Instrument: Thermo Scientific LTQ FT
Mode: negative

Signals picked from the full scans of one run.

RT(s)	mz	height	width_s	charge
1872	357.071	8.8e3	23	1
1872	638.195	5.6e3	16	1
1872	579.175	3.7e3	14	-
1872	335.089	3.4e3	19	-
1872	567.174	2.8e3	14	-
1872	601.158	1.9e3	22	-
1874	509.054	6.7e3	23	-
1874	531.036	5.9e3	19	1
1874	511.051	4.2e3	19	1
1874	311.065	2.8e3	14	-
1874	660.178	2.3e3	19	1
1874	379.053	2.1e3	24	-
1874	385.072	2.1e3	26	-
1874	267.075	1.8e3	24	-
1879	1284.507	6.3e3	11	1
1879	643.226	3.6e3	25	1
1879	883.245	1.9e3	9	-
1881	1178.527	1.6e4	11	1
1881	639.158	5.8e3	11	-
1881	1064.532	4.4e3	9	1
1881	1100.512	4.3e3	11	1
1884	707.147	1.4e4	14	1
1884	813.123	1.0e4	14	1
1884	661.141	8.4e3	14	1
1884	629.130	7.2e3	14	1
1884	497.167	3.8e3	16	-
1884	1238.550	3.2e3	9	-
1884	881.111	2.7e3	11	-
1884	775.135	2.6e3	14	-
1884	942.267	2.3e3	11	-
1884	883.109	1.9e3	16	-
1886	625.216	6.3e3	16	1
1886	579.210	2.5e3	14	-
1888	814.345	2.8e3	14	1
1891	543.246	3.5e3	12	-
1891	422.925	2.3e3	147	-
1893	1124.555	1.4e4	12	1
1893	1041.645	2.8e3	104	-
1893	1192.543	2.4e3	10	-
1900	1152.549	1.9e4	12	1
